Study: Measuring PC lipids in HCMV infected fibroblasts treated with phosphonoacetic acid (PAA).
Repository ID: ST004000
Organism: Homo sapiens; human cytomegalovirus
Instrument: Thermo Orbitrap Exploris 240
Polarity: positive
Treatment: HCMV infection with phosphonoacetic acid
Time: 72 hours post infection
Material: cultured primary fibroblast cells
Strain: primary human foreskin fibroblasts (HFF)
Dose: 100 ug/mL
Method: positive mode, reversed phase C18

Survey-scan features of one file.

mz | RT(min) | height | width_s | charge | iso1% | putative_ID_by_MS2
670.634 | 8.45 | 1.3e6 | 5 | 1 | 49 | C41H84NO5+
602.587 | 8.45 | 1.3e6 | 7 | 1 | 36 | C40H76NO2+
775.640 | 8.45 | 1.3e6 | 14 | 1 | 25 |
866.663 | 8.45 | 1.2e6 | 16 | 1 | 57 |
591.496 | 8.45 | 1.1e6 | 5 | 1 | 40 |
758.222 | 8.50 | 3.4e6 | 5 | 1 | 68 |
774.637 | 8.50 | 2.4e6 | 15 | - | - | C44H88NO7P [M+H]+
839.700 | 8.50 | 1.8e6 | 12 | 1 | 59 | C49H95N2O6P [M+H]+
824.651 | 8.50 | 1.1e6 | 27 | - | - | PC O-40:4, C48H90NO7P [M+H]+
782.606 | 8.52 | 2.8e6 | 8 | 1 | 46 | C45H85NO7P+
612.556 | 8.53 | 3.8e6 | 5 | 1 | 38 | DG 34:1, C37H70O5 [M+NH4]+
696.650 | 8.53 | 1.9e6 | 5 | 1 | 42 |
617.511 | 8.53 | 1.6e6 | 5 | 1 | 42 |
816.648 | 8.55 | 3.4e6 | 13 | 1 | 50 |
801.684 | 8.55 | 2.1e6 | 12 | 1 | 52 |
654.603 | 8.55 | 2.0e6 | 5 | 1 | 42 |
668.619 | 8.55 | 1.1e6 | 6 | 1 | 56 |
646.613 | 8.57 | 7.6e6 | 5 | 1 | 51 | C42H80NO3+
628.602 | 8.57 | 3.0e6 | 5 | 1 | 50 | C42H78NO2+
747.734 | 8.57 | 2.3e6 | 5 | 1 | 58 |
668.595 | 8.57 | 1.7e6 | 5 | 1 | 46 |
733.718 | 8.57 | 1.3e6 | 6 | 1 | 59 |
834.679 | 8.63 | 9.2e6 | 5 | 1 | 51 |
913.818 | 8.63 | 1.8e6 | 5 | 1 | 65 |
758.606 | 8.63 | 1.6e6 | 7 | 1 | 54 |
871.771 | 8.63 | 1.5e6 | 5 | 1 | 50 | C51H103N2O8+
850.653 | 8.63 | 1.5e6 | 5 | 1 | 44 |
794.686 | 8.63 | 1.4e6 | 5 | 1 | 41 | C48H93NO8 [M+H-H2O]+
885.786 | 8.63 | 9.1e5 | 5 | 1 | 56 |
899.802 | 8.63 | 8.8e5 | 5 | 1 | 63 |
812.697 | 8.65 | 9.7e6 | 5 | - | - |
638.572 | 8.65 | 1.9e6 | 6 | 1 | 43 | C39H76NO5+
827.700 | 8.65 | 1.3e6 | 13 | 1 | 51 |
680.619 | 8.65 | 9.2e5 | 6 | 1 | 42 |
722.666 | 8.65 | 8.7e5 | 6 | 1 | 42 |
842.663 | 8.66 | 2.6e6 | 14 | 1 | 58 |
593.598 | 8.68 | 5.2e6 | 5 | 1 | 36 | C38H77N2O2+
694.718 | 8.68 | 4.3e6 | 5 | 1 | 48 |
680.703 | 8.68 | 2.6e6 | 5 | 1 | 46 |
634.613 | 8.68 | 2.0e6 | 6 | 1 | 54 | Cer 41:2;O2, C41H79NO3 [M+H]+
838.713 | 8.68 | 1.6e6 | 5 | 1 | 45 | HexCer 44:2;O2, C50H95NO8 [M+H]+
860.695 | 8.68 | 1.5e6 | 5 | 1 | 50 |
652.671 | 8.68 | 1.3e6 | 7 | 1 | 45 | C41H86N3O2+
616.602 | 8.68 | 1.1e6 | 5 | 1 | 53 | C41H78NO2+
520.509 | 8.68 | 9.4e5 | 6 | 1 | 33 | C34H66NO2+
662.572 | 8.69 | 1.1e6 | 6 | 1 | 47 | DG 38:4, C41H72O5 [M+NH4]+
784.621 | 8.73 | 9.8e5 | 9 | 1 | 46 | C45H87NO7P+
815.700 | 8.81 | 2.5e7 | 11 | 1 | 54 |
837.682 | 8.81 | 4.2e6 | 10 | 1 | 52 |
973.656 | 8.81 | 1.1e6 | 11 | 1 | 60 |
868.679 | 8.82 | 1.1e6 | 16 | 1 | 53 | PC 42:3, C50H94NO8P [M+H]+
622.613 | 8.84 | 6.8e6 | 4 | 1 | 44 |
604.602 | 8.84 | 4.3e6 | 4 | 1 | 44 | C40H78NO2+
841.716 | 8.84 | 3.3e6 | 11 | 1 | 53 |
723.733 | 8.84 | 2.1e6 | 5 | 1 | 52 |
644.595 | 8.84 | 1.7e6 | 4 | 1 | 48 |
709.717 | 8.84 | 1.3e6 | 5 | 1 | 46 |
828.647 | 8.84 | 1.3e6 | 6 | 1 | 53 | C47H91NO8P+
695.702 | 8.84 | 8.7e5 | 4 | 1 | 45 |
832.240 | 8.87 | 2.1e6 | 5 | 1 | 75 |
692.666 | 8.89 | 1.3e6 | 6 | 1 | 49 |
648.629 | 8.90 | 2.7e7 | 6 | 1 | 49 |
630.618 | 8.90 | 1.1e7 | 6 | 1 | 50 | C42H80NO2+
749.749 | 8.90 | 8.2e6 | 6 | 1 | 53 |
670.611 | 8.90 | 5.9e6 | 6 | 1 | 51 |
735.734 | 8.90 | 4.4e6 | 6 | 1 | 54 |
721.718 | 8.90 | 2.8e6 | 6 | 1 | 55 |
707.702 | 8.90 | 2.7e6 | 6 | 1 | 57 |
686.585 | 8.90 | 1.1e6 | 6 | 1 | 47 |
1060.888 | 8.90 | 1.0e6 | 6 | 1 | 78 |
1318.233 | 8.90 | 1.0e6 | 4 | 1 | 79 |
579.534 | 8.93 | 9.0e6 | 5 | 1 | 44 | C37H71O4+
614.572 | 8.93 | 6.3e6 | 5 | 1 | 39 | DG 34:0, C37H72O5 [M+NH4]+
619.527 | 8.93 | 5.2e6 | 4 | 1 | 43 |
656.619 | 8.93 | 4.6e6 | 4 | 1 | 44 |
698.666 | 8.93 | 4.4e6 | 5 | 1 | 50 |
670.634 | 8.93 | 2.8e6 | 5 | 1 | 44 |
684.650 | 8.93 | 2.1e6 | 5 | 1 | 43 |
635.501 | 8.93 | 1.3e6 | 4 | 1 | 38 |
664.587 | 9.00 | 9.1e5 | 6 | 1 | 52 |
640.587 | 9.01 | 1.7e6 | 6 | 1 | 50 | DG 36:1, C39H74O5 [M+NH4]+
674.645 | 9.01 | 1.5e6 | 5 | 1 | 38 | Cer 44:3;O2, C44H83NO3 [M+H]+
682.634 | 9.01 | 9.1e5 | 6 | 1 | 43 |
636.629 | 9.06 | 2.0e6 | 5 | 1 | 45 |
650.645 | 9.06 | 1.5e6 | 5 | 1 | 51 | C42H84NO3+
803.543 | 9.06 | 1.0e6 | 247 | - | - |
618.618 | 9.06 | 9.7e5 | 5 | 1 | 47 | C41H80NO2+
862.710 | 9.08 | 9.4e5 | 5 | 1 | 44 |
662.645 | 9.11 | 1.1e6 | 5 | 1 | 46 | Cer 43:2;O2, C43H83NO3 [M+H]+
871.698 | 9.13 | 1.1e6 | 16 | - | - |
870.694 | 9.18 | 2.0e6 | 17 | - | - | C50H96NO8P [M+H]+
906.259 | 9.21 | 1.5e6 | 5 | 1 | 87 |
830.663 | 9.24 | 1.4e6 | 6 | 1 | 53 |
632.634 | 9.29 | 1.1e7 | 5 | 1 | 43 | C42H82NO2+
672.626 | 9.29 | 5.2e6 | 5 | 1 | 43 |
709.718 | 9.29 | 2.6e6 | 5 | 1 | 41 |
723.734 | 9.29 | 2.6e6 | 5 | 1 | 44 |
694.682 | 9.29 | 1.3e6 | 5 | 1 | 45 | C43H88N3O3+
650.644 | 9.30 | 2.1e7 | 5 | 1 | 50 |
751.765 | 9.30 | 6.9e6 | 5 | 1 | 57 |
